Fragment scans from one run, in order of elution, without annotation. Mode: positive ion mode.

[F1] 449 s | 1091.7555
| m/z | rel. int. |
|---|---|
| 577.333 | 999 |
| 579.328 | 438 |
| 578.335 | 431 |
| 409.143 | 330 |
| 240.958 | 304 |
| 410.149 | 152 |
| 411.146 | 124 |
| 580.332 | 115 |
| 242.954 | 75 |
| 329.212 | 51 |
| 581.325 | 38 |
| 537.393 | 36 |
| 553.167 | 36 |
| 437.270 | 33 |
| 515.415 | 33 |
| 72.962 | 32 |
| 425.415 | 32 |
| 143.011 | 31 |
| 144.020 | 31 |
| 366.815 | 31 |
| 402.353 | 31 |
| 442.953 | 30 |

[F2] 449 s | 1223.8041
| m/z | rel. int. |
|---|---|
| 577.332 | 999 |
| 579.329 | 621 |
| 578.335 | 360 |
| 709.378 | 342 |
| 711.381 | 190 |
| 240.961 | 168 |
| 537.396 | 161 |
| 409.139 | 151 |
| 710.390 | 125 |
| 411.143 | 116 |
| 538.394 | 107 |
| 580.333 | 99 |
| 581.335 | 79 |
| 539.390 | 76 |
| 242.952 | 60 |
| 540.396 | 57 |
| 713.385 | 56 |
| 241.962 | 44 |
| 405.842 | 40 |
| 170.917 | 39 |
| 385.451 | 39 |
| 272.127 | 38 |

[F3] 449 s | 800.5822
| m/z | rel. int. |
|---|---|
| 162.932 | 999 |
| 329.104 | 753 |
| 544.870 | 699 |
| 749.356 | 699 |
| 679.337 | 666 |
| 543.368 | 530 |
| 181.948 | 524 |
| 289.079 | 524 |
| 331.113 | 497 |
| 544.381 | 486 |
| 406.131 | 437 |
| 180.947 | 415 |
| 222.990 | 415 |
| 459.268 | 415 |
| 543.869 | 393 |
| 749.397 | 388 |
| 511.156 | 382 |
| 545.844 | 377 |
| 509.151 | 371 |
| 287.048 | 366 |
| 752.359 | 366 |
| 537.395 | 360 |

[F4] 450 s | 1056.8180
| m/z | rel. int. |
|---|---|
| 538.396 | 999 |
| 537.393 | 821 |
| 539.395 | 448 |
| 540.395 | 109 |
| 541.395 | 25 |

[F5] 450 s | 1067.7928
| m/z | rel. int. |
|---|---|
| 553.366 | 999 |
| 554.367 | 518 |
| 537.405 | 383 |
| 552.409 | 359 |
| 538.394 | 314 |
| 551.393 | 302 |
| 203.183 | 232 |
| 145.025 | 220 |
| 329.204 | 216 |
| 555.354 | 216 |
| 108.025 | 204 |
| 179.031 | 204 |
| 167.008 | 200 |
| 303.048 | 192 |
| 149.126 | 188 |
| 518.143 | 188 |
| 313.174 | 171 |
| 349.207 | 167 |
| 459.266 | 167 |
| 686.348 | 163 |
| 115.021 | 159 |
| 555.392 | 159 |

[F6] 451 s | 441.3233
| m/z | rel. int. |
|---|---|
| 186.093 | 999 |
| 238.160 | 884 |
| 381.258 | 819 |
| 107.082 | 770 |
| 299.138 | 753 |
| 116.923 | 721 |
| 212.094 | 721 |
| 121.072 | 704 |
| 137.134 | 704 |
| 122.936 | 688 |
| 387.113 | 688 |
| 310.171 | 671 |
| 320.103 | 671 |
| 149.133 | 655 |
| 268.789 | 655 |
| 227.116 | 639 |
| 227.759 | 639 |
| 158.017 | 622 |
| 262.141 | 622 |
| 338.248 | 622 |
| 215.160 | 606 |
| 260.233 | 606 |

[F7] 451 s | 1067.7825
| m/z | rel. int. |
|---|---|
| 553.361 | 999 |
| 537.396 | 370 |
| 554.357 | 230 |
| 484.703 | 200 |
| 313.177 | 186 |
| 227.978 | 176 |
| 427.768 | 173 |
| 314.191 | 170 |
| 143.021 | 163 |
| 549.371 | 163 |
| 551.361 | 163 |
| 417.151 | 150 |
| 54.948 | 146 |
| 466.293 | 146 |
| 262.918 | 140 |
| 332.220 | 140 |
| 557.482 | 137 |
| 686.311 | 137 |
| 174.128 | 133 |
| 380.186 | 130 |
| 684.342 | 130 |
| 202.959 | 127 |

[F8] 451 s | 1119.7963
| m/z | rel. int. |
|---|---|
| 537.394 | 999 |
| 538.395 | 532 |
| 607.313 | 167 |
| 439.111 | 154 |
| 539.397 | 152 |
| 377.803 | 114 |
| 544.401 | 105 |
| 291.085 | 101 |
| 329.217 | 90 |
| 609.297 | 90 |
| 603.407 | 88 |
| 537.951 | 86 |
| 1075.985 | 86 |
| 329.245 | 84 |
| 614.325 | 81 |
| 218.995 | 77 |
| 537.490 | 77 |
| 222.262 | 75 |
| 312.890 | 75 |
| 180.938 | 73 |
| 260.166 | 73 |
| 538.223 | 73 |

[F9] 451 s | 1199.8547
| m/z | rel. int. |
|---|---|
| 537.393 | 999 |
| 538.399 | 391 |
| 685.428 | 315 |
| 689.262 | 107 |
| 402.353 | 84 |
| 686.437 | 84 |
| 539.389 | 74 |
| 472.048 | 62 |
| 708.296 | 61 |
| 95.971 | 59 |
| 258.128 | 59 |
| 330.188 | 59 |
| 290.906 | 58 |
| 553.326 | 58 |
| 218.110 | 57 |
| 579.304 | 57 |
| 687.424 | 57 |
| 688.289 | 57 |
| 230.084 | 55 |
| 773.963 | 55 |
| 339.123 | 54 |
| 473.849 | 54 |

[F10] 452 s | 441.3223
| m/z | rel. int. |
|---|---|
| 340.341 | 999 |
| 382.187 | 878 |
| 389.274 | 792 |
| 138.138 | 706 |
| 240.180 | 706 |
| 95.088 | 689 |
| 123.119 | 689 |
| 180.951 | 672 |
| 190.957 | 654 |
| 141.066 | 603 |
| 161.089 | 551 |
| 294.816 | 551 |
| 253.109 | 534 |
| 438.395 | 534 |
| 360.246 | 396 |
| 357.358 | 361 |
| 164.112 | 172 |

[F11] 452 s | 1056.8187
| m/z | rel. int. |
|---|---|
| 538.396 | 999 |
| 537.392 | 960 |
| 539.394 | 538 |
| 540.394 | 149 |
| 541.397 | 39 |
| 543.369 | 22 |

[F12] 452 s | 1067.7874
| m/z | rel. int. |
|---|---|
| 553.361 | 999 |
| 551.408 | 565 |
| 537.397 | 561 |
| 554.369 | 438 |
| 553.433 | 316 |
| 437.266 | 306 |
| 535.074 | 259 |
| 555.388 | 259 |
| 686.947 | 250 |
| 311.037 | 240 |
| 515.396 | 240 |
| 149.126 | 236 |
| 516.133 | 236 |
| 222.146 | 231 |
| 549.390 | 231 |
| 550.361 | 226 |
| 553.243 | 226 |
| 653.406 | 226 |
| 443.741 | 221 |
| 143.021 | 217 |
| 280.834 | 217 |
| 355.070 | 217 |

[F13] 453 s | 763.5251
| m/z | rel. int. |
|---|---|
| 249.157 | 999 |
| 537.400 | 981 |
| 467.299 | 926 |
| 248.194 | 890 |
| 137.136 | 853 |
| 489.337 | 799 |
| 430.277 | 763 |
| 653.019 | 726 |
| 115.077 | 708 |
| 247.132 | 708 |
| 615.385 | 708 |
| 365.254 | 690 |
| 185.109 | 654 |
| 761.488 | 599 |
| 113.125 | 563 |
| 108.091 | 527 |
| 370.223 | 527 |
| 623.783 | 527 |
| 673.388 | 527 |
| 361.305 | 508 |
| 711.381 | 508 |
| 538.385 | 490 |

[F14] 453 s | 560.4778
| m/z | rel. int. |
|---|---|
| 557.453 | 999 |
| 271.149 | 935 |
| 212.143 | 850 |
| 300.047 | 850 |
| 181.082 | 829 |
| 456.209 | 786 |
| 505.293 | 786 |
| 557.547 | 765 |
| 162.923 | 744 |
| 229.151 | 744 |
| 137.134 | 723 |
| 167.142 | 723 |
| 203.132 | 701 |
| 147.108 | 680 |
| 326.343 | 680 |
| 419.275 | 680 |
| 461.286 | 680 |
| 481.277 | 659 |
| 294.184 | 638 |
| 486.115 | 574 |
| 201.072 | 553 |
| 503.286 | 531 |

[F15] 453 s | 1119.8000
| m/z | rel. int. |
|---|---|
| 537.391 | 999 |
| 538.393 | 193 |
| 539.402 | 142 |
| 538.456 | 105 |
| 539.377 | 74 |
| 537.134 | 67 |
| 237.012 | 65 |
| 330.133 | 61 |
| 331.129 | 61 |
| 607.305 | 60 |
| 375.820 | 58 |
| 496.482 | 58 |
| 234.951 | 54 |
| 537.492 | 54 |
| 724.474 | 54 |
| 162.941 | 53 |
| 249.019 | 53 |
| 329.094 | 53 |
| 238.021 | 52 |
| 273.159 | 51 |
| 441.114 | 51 |
| 418.159 | 50 |

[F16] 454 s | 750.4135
| m/z | rel. int. |
|---|---|
| 709.377 | 999 |
| 711.378 | 574 |
| 710.382 | 489 |
| 712.385 | 398 |
| 694.348 | 169 |
| 693.342 | 162 |
| 713.377 | 107 |
| 695.353 | 100 |
| 387.208 | 85 |
| 655.317 | 83 |
| 521.227 | 63 |
| 696.359 | 62 |
| 522.226 | 60 |
| 537.388 | 60 |
| 678.330 | 55 |
| 127.070 | 52 |
| 265.195 | 52 |
| 693.459 | 52 |
| 91.052 | 50 |
| 637.300 | 50 |
| 504.121 | 49 |
| 675.001 | 49 |

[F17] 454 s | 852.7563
| m/z | rel. int. |
|---|---|
| 143.014 | 999 |
| 329.209 | 352 |
| 537.384 | 137 |
| 63.899 | 134 |
| 321.314 | 132 |
| 123.119 | 130 |
| 330.222 | 123 |
| 278.092 | 121 |
| 254.879 | 114 |
| 340.344 | 114 |
| 115.019 | 112 |
| 304.292 | 112 |
| 239.159 | 110 |
| 322.325 | 105 |
| 544.865 | 105 |
| 114.090 | 103 |
| 161.026 | 103 |
| 167.173 | 103 |
| 207.200 | 103 |
| 397.274 | 103 |
| 538.380 | 103 |
| 359.019 | 101 |

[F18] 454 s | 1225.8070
| m/z | rel. int. |
|---|---|
| 577.330 | 999 |
| 579.331 | 494 |
| 578.335 | 352 |
| 709.374 | 286 |
| 409.140 | 231 |
| 580.333 | 188 |
| 710.382 | 153 |
| 711.365 | 142 |
| 240.955 | 136 |
| 411.141 | 120 |
| 538.384 | 98 |
| 242.952 | 93 |
| 695.346 | 77 |
| 410.151 | 73 |
| 712.384 | 72 |
| 539.388 | 51 |
| 713.396 | 49 |
| 575.454 | 48 |
| 225.861 | 46 |
| 578.670 | 46 |
| 537.400 | 45 |
| 406.680 | 43 |

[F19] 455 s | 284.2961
| m/z | rel. int. |
|---|---|
| 185.121 | 999 |
| 184.106 | 867 |
| 282.227 | 818 |
| 212.144 | 614 |
| 270.049 | 578 |
| 93.065 | 517 |
| 135.114 | 517 |
| 100.076 | 505 |
| 197.118 | 481 |
| 158.147 | 469 |
| 182.099 | 469 |
| 200.886 | 469 |
| 256.108 | 457 |
| 198.117 | 445 |
| 91.873 | 421 |
| 197.076 | 421 |
| 175.151 | 409 |
| 269.125 | 385 |
| 224.132 | 373 |
| 198.089 | 325 |
| 271.107 | 313 |
| 240.799 | 253 |

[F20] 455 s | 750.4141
| m/z | rel. int. |
|---|---|
| 709.376 | 999 |
| 711.378 | 538 |
| 710.378 | 495 |
| 712.372 | 274 |
| 693.344 | 187 |
| 695.349 | 127 |
| 694.336 | 89 |
| 713.380 | 87 |
| 709.635 | 83 |
| 521.222 | 80 |
| 387.215 | 70 |
| 388.214 | 70 |
| 415.936 | 65 |
| 637.283 | 64 |
| 537.397 | 64 |
| 696.362 | 63 |
| 631.427 | 62 |
| 251.088 | 53 |
| 653.303 | 53 |
| 489.169 | 52 |
| 654.310 | 51 |
| 630.752 | 50 |

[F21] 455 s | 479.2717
| m/z | rel. int. |
|---|---|
| 479.266 | 999 |
| 382.786 | 130 |
| 127.113 | 128 |
| 213.124 | 125 |
| 364.364 | 122 |
| 477.269 | 122 |
| 95.086 | 120 |
| 141.052 | 117 |
| 366.171 | 109 |
| 313.288 | 101 |
| 477.356 | 98 |
| 255.213 | 96 |
| 254.057 | 90 |
| 310.304 | 90 |
| 345.357 | 90 |
| 450.116 | 88 |
| 460.355 | 88 |
| 459.416 | 85 |
| 463.477 | 80 |
| 392.379 | 77 |
| 437.329 | 69 |
| 189.185 | 53 |

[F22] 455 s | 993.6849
| m/z | rel. int. |
|---|---|
| 537.392 | 999 |
| 479.266 | 517 |
| 538.398 | 365 |
| 480.266 | 120 |
| 143.013 | 106 |
| 539.396 | 97 |
| 481.278 | 69 |
| 329.219 | 62 |
| 173.084 | 53 |
| 543.370 | 53 |
| 477.317 | 50 |
| 537.464 | 47 |
| 355.806 | 43 |
| 393.835 | 43 |
| 559.203 | 43 |
| 537.309 | 41 |
| 345.153 | 40 |
| 313.193 | 39 |
| 363.166 | 39 |
| 463.443 | 39 |
| 991.121 | 37 |
| 324.835 | 36 |

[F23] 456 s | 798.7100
| m/z | rel. int. |
|---|---|
| 143.015 | 999 |
| 749.370 | 982 |
| 537.393 | 954 |
| 677.330 | 954 |
| 544.871 | 898 |
| 543.370 | 864 |
| 543.867 | 814 |
| 679.338 | 701 |
| 329.106 | 640 |
| 459.282 | 618 |
| 284.291 | 589 |
| 509.148 | 584 |
| 216.981 | 573 |
| 234.955 | 567 |
| 545.371 | 556 |
| 375.684 | 550 |
| 375.182 | 488 |
| 544.367 | 483 |
| 220.989 | 421 |
| 460.769 | 421 |
| 680.325 | 410 |
| 751.357 | 410 |

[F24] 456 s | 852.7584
| m/z | rel. int. |
|---|---|
| 143.015 | 999 |
| 338.337 | 353 |
| 122.097 | 345 |
| 329.210 | 301 |
| 142.833 | 270 |
| 142.885 | 218 |
| 349.259 | 218 |
| 133.033 | 214 |
| 144.025 | 214 |
| 117.017 | 209 |
| 240.231 | 209 |
| 161.026 | 201 |
| 359.114 | 196 |
| 491.770 | 192 |
| 200.925 | 183 |
| 304.296 | 183 |
| 111.117 | 179 |
| 332.205 | 179 |
| 753.485 | 179 |
| 808.397 | 179 |
| 213.196 | 175 |
| 221.157 | 175 |

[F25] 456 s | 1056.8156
| m/z | rel. int. |
|---|---|
| 538.396 | 999 |
| 537.393 | 851 |
| 539.394 | 473 |
| 540.394 | 150 |
| 543.371 | 32 |
| 543.874 | 26 |
| 541.397 | 25 |
| 544.370 | 23 |

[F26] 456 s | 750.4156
| m/z | rel. int. |
|---|---|
| 709.379 | 999 |
| 711.374 | 519 |
| 710.380 | 460 |
| 693.346 | 261 |
| 694.353 | 180 |
| 487.179 | 138 |
| 712.383 | 129 |
| 695.352 | 101 |
| 387.206 | 95 |
| 677.323 | 70 |
| 521.219 | 67 |
| 713.356 | 67 |
| 331.144 | 57 |
| 447.133 | 54 |
| 696.362 | 52 |
| 653.306 | 50 |
| 597.237 | 49 |
| 655.306 | 47 |
| 387.912 | 44 |
| 209.130 | 44 |
| 333.065 | 44 |
| 713.372 | 42 |

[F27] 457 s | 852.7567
| m/z | rel. int. |
|---|---|
| 143.015 | 999 |
| 144.020 | 266 |
| 115.016 | 240 |
| 338.331 | 231 |
| 543.384 | 190 |
| 765.544 | 187 |
| 545.878 | 168 |
| 827.563 | 164 |
| 125.095 | 161 |
| 49.911 | 149 |
| 149.126 | 149 |
| 329.212 | 149 |
| 441.011 | 149 |
| 99.075 | 145 |
| 339.346 | 145 |
| 340.351 | 145 |
| 195.169 | 142 |
| 219.172 | 142 |
| 341.230 | 142 |
| 505.243 | 142 |
| 145.012 | 139 |
| 161.029 | 139 |

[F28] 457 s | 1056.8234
| m/z | rel. int. |
|---|---|
| 538.395 | 999 |
| 537.393 | 994 |
| 539.394 | 557 |
| 540.393 | 123 |
| 541.392 | 45 |

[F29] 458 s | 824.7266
| m/z | rel. int. |
|---|---|
| 143.015 | 999 |
| 385.317 | 616 |
| 537.403 | 409 |
| 144.013 | 393 |
| 329.208 | 362 |
| 822.543 | 352 |
| 455.314 | 342 |
| 538.403 | 316 |
| 380.240 | 285 |
| 115.021 | 280 |
| 455.359 | 269 |
| 237.147 | 264 |
| 287.130 | 264 |
| 348.928 | 264 |
| 161.021 | 259 |
| 778.515 | 259 |
| 330.213 | 248 |
| 300.765 | 243 |
| 137.134 | 238 |
| 276.260 | 233 |
| 269.219 | 228 |
| 212.197 | 217 |

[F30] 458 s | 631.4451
| m/z | rel. int. |
|---|---|
| 631.438 | 999 |
| 629.552 | 166 |
| 449.854 | 138 |
| 135.135 | 136 |
| 114.086 | 133 |
| 384.361 | 133 |
| 196.208 | 131 |
| 290.081 | 131 |
| 234.991 | 128 |
| 355.079 | 123 |
| 629.392 | 120 |
| 120.068 | 115 |
| 157.954 | 115 |
| 283.050 | 115 |
| 592.194 | 113 |
| 610.074 | 113 |
| 355.153 | 110 |
| 519.253 | 110 |
| 588.156 | 110 |
| 347.179 | 108 |
| 286.001 | 105 |
| 563.371 | 102 |

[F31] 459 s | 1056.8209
| m/z | rel. int. |
|---|---|
| 538.396 | 999 |
| 537.393 | 947 |
| 539.393 | 535 |
| 540.394 | 144 |
| 541.399 | 34 |
| 543.369 | 22 |

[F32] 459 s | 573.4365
| m/z | rel. int. |
|---|---|
| 409.144 | 999 |
| 115.021 | 649 |
| 240.964 | 491 |
| 147.118 | 458 |
| 469.034 | 441 |
| 143.030 | 416 |
| 153.202 | 383 |
| 541.844 | 375 |
| 555.345 | 375 |
| 303.179 | 366 |
| 502.300 | 366 |
| 143.012 | 341 |
| 199.031 | 341 |
| 329.194 | 325 |
| 571.339 | 316 |
| 105.005 | 308 |
| 238.129 | 308 |
| 563.612 | 308 |
| 570.461 | 308 |
| 525.458 | 300 |
| 557.298 | 300 |
| 559.494 | 300 |

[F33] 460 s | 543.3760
| m/z | rel. int. |
|---|---|
| 540.397 | 999 |
| 162.933 | 826 |
| 182.938 | 737 |
| 329.104 | 589 |
| 541.473 | 551 |
| 543.382 | 461 |
| 234.958 | 403 |
| 449.339 | 371 |
| 193.120 | 359 |
| 218.998 | 359 |
| 509.158 | 359 |
| 123.124 | 340 |
| 184.979 | 340 |
| 220.981 | 340 |
| 208.968 | 333 |
| 331.117 | 333 |
| 194.927 | 314 |
| 257.048 | 307 |
| 134.943 | 301 |
| 222.990 | 301 |
| 362.676 | 301 |
| 230.998 | 295 |

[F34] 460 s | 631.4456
| m/z | rel. int. |
|---|---|
| 629.772 | 999 |
| 628.414 | 983 |
| 267.000 | 968 |
| 360.031 | 936 |
| 100.042 | 856 |
| 285.010 | 825 |
| 303.009 | 825 |
| 143.009 | 778 |
| 225.036 | 730 |
| 209.018 | 714 |
| 342.010 | 714 |
| 361.032 | 714 |
| 167.049 | 682 |
| 282.056 | 682 |
| 407.355 | 682 |
| 395.369 | 666 |
| 115.997 | 650 |
| 299.183 | 650 |
| 205.930 | 634 |
| 185.049 | 619 |
| 404.187 | 619 |
| 627.377 | 603 |

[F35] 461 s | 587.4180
| m/z | rel. int. |
|---|---|
| 184.070 | 999 |
| 186.123 | 999 |
| 399.400 | 939 |
| 317.672 | 899 |
| 360.159 | 899 |
| 107.084 | 840 |
| 567.404 | 840 |
| 145.099 | 800 |
| 143.009 | 779 |
| 207.206 | 739 |
| 284.811 | 739 |
| 288.105 | 719 |
| 551.240 | 699 |
| 141.005 | 679 |
| 585.464 | 639 |
| 402.740 | 599 |
| 479.450 | 579 |
| 531.466 | 579 |
| 371.174 | 559 |
| 471.495 | 559 |
| 497.276 | 559 |
| 519.249 | 539 |

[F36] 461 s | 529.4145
| m/z | rel. int. |
|---|---|
| 143.015 | 999 |
| 104.999 | 618 |
| 115.024 | 256 |
| 161.037 | 221 |
| 482.375 | 148 |
| 253.800 | 146 |
| 487.335 | 141 |
| 173.131 | 135 |
| 175.119 | 135 |
| 282.147 | 118 |
| 527.414 | 118 |
| 156.024 | 115 |
| 144.017 | 113 |
| 134.031 | 110 |
| 324.236 | 110 |
| 106.007 | 103 |
| 385.244 | 103 |
| 157.065 | 100 |
| 439.442 | 100 |
| 147.110 | 98 |
| 414.334 | 98 |
| 213.161 | 95 |

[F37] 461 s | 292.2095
| m/z | rel. int. |
|---|---|
| 141.069 | 999 |
| 142.077 | 346 |
| 86.081 | 231 |
| 115.056 | 226 |
| 125.048 | 222 |
| 275.159 | 195 |
| 142.061 | 186 |
| 261.155 | 169 |
| 233.197 | 160 |
| 290.275 | 155 |
| 232.205 | 151 |
| 251.147 | 151 |
| 272.137 | 151 |
| 192.092 | 142 |
| 261.130 | 67 |

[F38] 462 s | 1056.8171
| m/z | rel. int. |
|---|---|
| 538.396 | 999 |
| 537.393 | 819 |
| 539.394 | 469 |
| 540.394 | 160 |
| 541.391 | 38 |
| 543.874 | 25 |
| 543.369 | 24 |

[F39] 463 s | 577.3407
| m/z | rel. int. |
|---|---|
| 240.956 | 999 |
| 241.956 | 429 |
| 242.954 | 351 |
| 409.146 | 281 |
| 168.933 | 250 |
| 574.423 | 215 |
| 203.083 | 195 |
| 186.944 | 183 |
| 161.043 | 180 |
| 277.217 | 180 |
| 538.246 | 180 |
| 119.082 | 176 |
| 388.100 | 168 |
| 143.021 | 164 |
| 517.350 | 160 |
| 534.301 | 160 |
| 411.143 | 156 |
| 575.390 | 156 |
| 233.185 | 152 |
| 169.943 | 148 |
| 222.946 | 148 |
| 473.493 | 144 |

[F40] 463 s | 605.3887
| m/z | rel. int. |
|---|---|
| 537.381 | 999 |
| 539.401 | 497 |
| 538.384 | 416 |
| 603.405 | 393 |
| 152.954 | 323 |
| 109.103 | 277 |
| 353.156 | 271 |
| 372.244 | 260 |
| 375.203 | 237 |
| 494.957 | 237 |
| 564.420 | 237 |
| 163.139 | 231 |
| 517.368 | 208 |
| 223.138 | 202 |
| 371.239 | 202 |
| 539.327 | 202 |
| 496.269 | 191 |
| 582.354 | 191 |
| 217.164 | 185 |
| 155.068 | 179 |
| 306.170 | 179 |
| 420.250 | 173 |

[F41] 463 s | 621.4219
| m/z | rel. int. |
|---|---|
| 242.953 | 999 |
| 240.955 | 755 |
| 621.417 | 522 |
| 579.327 | 446 |
| 411.146 | 392 |
| 578.330 | 378 |
| 409.142 | 358 |
| 577.326 | 315 |
| 168.935 | 227 |
| 580.337 | 221 |
| 186.950 | 216 |
| 333.122 | 193 |
| 243.957 | 187 |
| 311.285 | 185 |
| 619.418 | 182 |
| 578.413 | 179 |
| 170.936 | 167 |
| 171.934 | 167 |
| 251.144 | 150 |
| 618.428 | 150 |
| 190.927 | 145 |
| 163.941 | 142 |

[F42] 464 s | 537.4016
| m/z | rel. int. |
|---|---|
| 369.206 | 999 |
| 371.201 | 300 |
| 282.277 | 231 |
| 260.769 | 151 |
| 521.068 | 134 |
| 184.067 | 131 |
| 454.093 | 129 |
| 522.883 | 129 |
| 143.140 | 124 |
| 418.700 | 124 |
| 443.979 | 124 |
| 134.088 | 122 |
| 142.139 | 122 |
| 235.128 | 122 |
| 293.068 | 122 |
| 394.901 | 119 |
| 169.087 | 117 |
| 250.979 | 117 |
| 310.749 | 117 |
| 328.349 | 117 |
| 135.030 | 114 |
| 307.184 | 114 |

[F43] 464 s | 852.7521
| m/z | rel. int. |
|---|---|
| 143.014 | 999 |
| 329.210 | 295 |
| 330.215 | 205 |
| 338.341 | 200 |
| 537.392 | 196 |
| 144.018 | 185 |
| 95.119 | 174 |
| 97.062 | 168 |
| 538.388 | 151 |
| 145.013 | 136 |
| 115.016 | 121 |
| 95.065 | 116 |
| 155.837 | 116 |
| 161.025 | 114 |
| 476.308 | 110 |
| 133.037 | 105 |
| 189.184 | 105 |
| 256.187 | 105 |
| 219.001 | 101 |
| 259.200 | 101 |
| 331.216 | 99 |
| 46.919 | 97 |

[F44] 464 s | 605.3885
| m/z | rel. int. |
|---|---|
| 537.389 | 999 |
| 260.027 | 299 |
| 329.099 | 299 |
| 517.386 | 293 |
| 162.941 | 282 |
| 538.398 | 265 |
| 347.672 | 243 |
| 580.118 | 243 |
| 150.961 | 237 |
| 436.300 | 237 |
| 171.936 | 226 |
| 134.940 | 220 |
| 400.139 | 203 |
| 447.294 | 198 |
| 154.056 | 192 |
| 603.562 | 192 |
| 181.152 | 186 |
| 453.317 | 186 |
| 536.764 | 186 |
| 539.393 | 186 |
| 363.255 | 181 |
| 421.098 | 181 |

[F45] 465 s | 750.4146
| m/z | rel. int. |
|---|---|
| 709.377 | 999 |
| 710.379 | 704 |
| 711.378 | 538 |
| 693.349 | 275 |
| 712.379 | 197 |
| 694.362 | 116 |
| 695.347 | 88 |
| 713.386 | 84 |
| 653.314 | 70 |
| 631.416 | 65 |
| 387.198 | 64 |
| 696.342 | 50 |
| 433.116 | 48 |
| 315.050 | 40 |
| 655.323 | 36 |
| 632.429 | 36 |
| 447.152 | 35 |
| 335.067 | 34 |
| 523.201 | 34 |
| 441.284 | 32 |
| 638.279 | 31 |
| 505.192 | 30 |

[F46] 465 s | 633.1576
| m/z | rel. int. |
|---|---|
| 633.150 | 999 |
| 283.050 | 558 |
| 631.446 | 437 |
| 281.799 | 235 |
| 537.443 | 222 |
| 359.027 | 218 |
| 299.067 | 214 |
| 121.065 | 206 |
| 201.948 | 201 |
| 288.007 | 201 |
| 224.225 | 197 |
| 268.998 | 197 |
| 520.770 | 197 |
| 300.054 | 193 |
| 224.064 | 189 |
| 143.157 | 185 |
| 209.038 | 185 |
| 228.059 | 185 |
| 281.034 | 185 |
| 593.462 | 176 |
| 123.040 | 172 |
| 187.151 | 168 |

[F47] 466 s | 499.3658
| m/z | rel. int. |
|---|---|
| 447.207 | 999 |
| 333.273 | 962 |
| 65.018 | 925 |
| 302.230 | 906 |
| 314.286 | 870 |
| 399.360 | 814 |
| 341.043 | 796 |
| 383.862 | 796 |
| 95.053 | 777 |
| 191.175 | 759 |
| 240.071 | 759 |
| 391.319 | 759 |
| 95.084 | 740 |
| 284.183 | 721 |
| 369.190 | 721 |
| 149.126 | 703 |
| 238.987 | 703 |
| 382.249 | 684 |
| 428.129 | 684 |
| 337.282 | 666 |
| 226.948 | 647 |
| 241.161 | 647 |

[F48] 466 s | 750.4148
| m/z | rel. int. |
|---|---|
| 709.380 | 999 |
| 710.383 | 473 |
| 711.378 | 463 |
| 693.348 | 292 |
| 712.384 | 223 |
| 695.342 | 180 |
| 694.350 | 158 |
| 387.205 | 49 |
| 331.145 | 40 |
| 653.314 | 35 |
| 696.352 | 33 |
| 521.224 | 32 |
| 449.141 | 28 |
| 489.183 | 27 |
| 315.054 | 26 |
| 655.325 | 26 |
| 697.353 | 24 |
| 441.288 | 23 |
| 631.426 | 23 |
| 505.196 | 23 |
| 637.261 | 22 |
| 637.293 | 22 |

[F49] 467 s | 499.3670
| m/z | rel. int. |
|---|---|
| 158.972 | 999 |
| 168.090 | 815 |
| 318.776 | 552 |
| 236.097 | 539 |
| 257.106 | 539 |
| 248.216 | 526 |
| 466.555 | 526 |
| 239.288 | 500 |
| 496.372 | 486 |
| 175.146 | 473 |
| 434.229 | 473 |
| 155.101 | 447 |
| 211.077 | 434 |
| 145.916 | 421 |
| 215.779 | 421 |
| 149.158 | 407 |
| 324.151 | 407 |
| 325.356 | 407 |
| 392.217 | 407 |
| 497.468 | 394 |
| 109.096 | 381 |
| 457.388 | 368 |

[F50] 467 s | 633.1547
| m/z | rel. int. |
|---|---|
| 631.444 | 999 |
| 120.066 | 473 |
| 188.922 | 473 |
| 630.379 | 421 |
| 230.996 | 412 |
| 180.943 | 403 |
| 303.173 | 394 |
| 591.449 | 394 |
| 586.493 | 386 |
| 612.417 | 386 |
| 557.365 | 368 |
| 377.292 | 359 |
| 562.512 | 350 |
| 122.092 | 342 |
| 266.990 | 333 |
| 344.178 | 324 |
| 158.964 | 315 |
| 259.107 | 307 |
| 347.227 | 307 |
| 537.404 | 307 |
| 280.201 | 289 |
| 157.932 | 280 |

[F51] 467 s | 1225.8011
| m/z | rel. int. |
|---|---|
| 577.333 | 999 |
| 579.331 | 773 |
| 578.337 | 467 |
| 580.334 | 390 |
| 709.376 | 365 |
| 240.955 | 233 |
| 710.381 | 218 |
| 711.379 | 203 |
| 409.144 | 191 |
| 411.140 | 138 |
| 712.371 | 135 |
| 581.342 | 113 |
| 49.996 | 90 |
| 242.957 | 80 |
| 537.400 | 74 |
| 214.815 | 70 |
| 474.820 | 67 |
| 601.775 | 67 |
| 429.081 | 63 |
| 366.880 | 61 |
| 194.186 | 59 |
| 538.441 | 59 |

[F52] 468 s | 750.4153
| m/z | rel. int. |
|---|---|
| 709.376 | 999 |
| 710.383 | 504 |
| 711.376 | 436 |
| 693.345 | 271 |
| 712.383 | 187 |
| 695.346 | 153 |
| 694.346 | 112 |
| 653.312 | 68 |
| 696.351 | 53 |
| 631.419 | 46 |
| 331.142 | 46 |
| 333.065 | 39 |
| 654.320 | 34 |
| 487.183 | 32 |
| 315.056 | 31 |
| 387.204 | 31 |
| 521.220 | 31 |
| 713.372 | 29 |
| 471.151 | 25 |
| 523.218 | 25 |
| 489.162 | 23 |
| 655.314 | 22 |

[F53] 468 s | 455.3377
| m/z | rel. int. |
|---|---|
| 182.935 | 999 |
| 197.864 | 856 |
| 186.886 | 803 |
| 409.325 | 767 |
| 288.101 | 749 |
| 295.287 | 731 |
| 113.131 | 714 |
| 452.195 | 714 |
| 184.881 | 642 |
| 410.336 | 642 |
| 328.262 | 588 |
| 142.167 | 571 |
| 283.250 | 535 |
| 451.023 | 535 |
| 147.001 | 517 |
| 331.103 | 517 |
| 443.225 | 482 |
| 166.992 | 428 |
| 371.192 | 428 |
| 450.973 | 428 |
| 370.200 | 410 |
| 193.136 | 357 |

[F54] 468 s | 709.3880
| m/z | rel. int. |
|---|---|
| 537.394 | 999 |
| 394.241 | 416 |
| 687.786 | 402 |
| 255.121 | 395 |
| 349.891 | 381 |
| 372.820 | 375 |
| 707.454 | 368 |
| 707.092 | 361 |
| 251.134 | 354 |
| 706.822 | 354 |
| 523.998 | 347 |
| 164.964 | 340 |
| 538.338 | 333 |
| 287.217 | 326 |
| 706.124 | 319 |
| 209.925 | 305 |
| 538.381 | 305 |
| 311.121 | 298 |
| 610.412 | 298 |
| 627.346 | 298 |
| 573.230 | 291 |
| 304.900 | 284 |

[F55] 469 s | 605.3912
| m/z | rel. int. |
|---|---|
| 537.390 | 999 |
| 538.404 | 416 |
| 603.409 | 359 |
| 235.235 | 171 |
| 538.379 | 168 |
| 380.282 | 158 |
| 319.718 | 154 |
| 240.957 | 148 |
| 169.875 | 144 |
| 351.236 | 144 |
| 539.376 | 137 |
| 272.228 | 134 |
| 272.928 | 134 |
| 545.417 | 134 |
| 180.948 | 131 |
| 537.221 | 131 |
| 248.243 | 127 |
| 446.222 | 124 |
| 510.347 | 124 |
| 369.189 | 121 |
| 530.662 | 121 |
| 384.150 | 117 |

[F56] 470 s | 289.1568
| m/z | rel. int. |
|---|---|
| 141.070 | 999 |
| 185.112 | 297 |
| 254.145 | 172 |
| 133.092 | 162 |
| 141.916 | 152 |
| 145.010 | 152 |
| 287.148 | 145 |
| 125.995 | 138 |
| 212.139 | 135 |
| 187.864 | 132 |
| 216.097 | 132 |
| 246.218 | 128 |
| 286.209 | 122 |
| 273.129 | 118 |
| 115.051 | 115 |
| 218.185 | 115 |
| 287.227 | 105 |
| 163.019 | 101 |
| 171.089 | 95 |
| 275.119 | 88 |
| 146.960 | 84 |

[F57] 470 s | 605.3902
| m/z | rel. int. |
|---|---|
| 537.391 | 999 |
| 538.390 | 817 |
| 603.395 | 411 |
| 112.119 | 329 |
| 240.144 | 311 |
| 189.154 | 282 |
| 107.083 | 276 |
| 286.027 | 276 |
| 514.365 | 276 |
| 182.956 | 270 |
| 403.207 | 270 |
| 331.110 | 264 |
| 94.066 | 259 |
| 273.188 | 247 |
| 215.124 | 235 |
| 266.167 | 235 |
| 599.680 | 235 |
| 391.203 | 229 |
| 535.731 | 229 |
| 565.432 | 229 |
| 333.123 | 223 |
| 540.413 | 217 |

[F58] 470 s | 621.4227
| m/z | rel. int. |
|---|---|
| 240.958 | 999 |
| 409.146 | 568 |
| 242.956 | 512 |
| 579.330 | 508 |
| 577.331 | 366 |
| 241.963 | 312 |
| 411.141 | 241 |
| 537.385 | 235 |
| 186.943 | 230 |
| 224.944 | 226 |
| 410.142 | 177 |
| 180.935 | 170 |
| 580.348 | 168 |
| 170.933 | 144 |
| 222.949 | 144 |
| 578.334 | 142 |
| 580.331 | 142 |
| 619.428 | 142 |
| 50.905 | 125 |
| 152.953 | 116 |
| 243.949 | 112 |
| 335.106 | 112 |

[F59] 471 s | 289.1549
| m/z | rel. int. |
|---|---|
| 141.067 | 999 |
| 106.079 | 418 |
| 150.092 | 380 |
| 163.075 | 336 |
| 220.080 | 336 |
| 111.114 | 328 |
| 273.145 | 328 |
| 131.958 | 298 |
| 244.087 | 298 |
| 149.121 | 268 |
| 262.095 | 231 |
| 272.022 | 224 |
| 269.216 | 216 |
| 185.116 | 209 |
| 198.130 | 209 |
| 203.123 | 209 |
| 130.959 | 201 |
| 186.120 | 194 |
| 276.160 | 186 |
| 163.017 | 149 |

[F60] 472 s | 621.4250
| m/z | rel. int. |
|---|---|
| 240.957 | 999 |
| 409.143 | 756 |
| 242.952 | 706 |
| 537.398 | 684 |
| 577.348 | 570 |
| 578.340 | 551 |
| 579.329 | 403 |
| 411.140 | 350 |
| 619.406 | 346 |
| 412.153 | 281 |
| 168.938 | 251 |
| 341.369 | 232 |
| 233.732 | 220 |
| 254.981 | 220 |
| 408.114 | 216 |
| 214.962 | 209 |
| 557.448 | 205 |
| 129.915 | 201 |
| 237.960 | 198 |
| 73.050 | 190 |
| 241.955 | 190 |
| 229.145 | 186 |

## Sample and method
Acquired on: maXis
Sample: dose: 10 µM; run type: standard; extract: methanol
Project: NIH Pharmacologically Active Library
MassIVE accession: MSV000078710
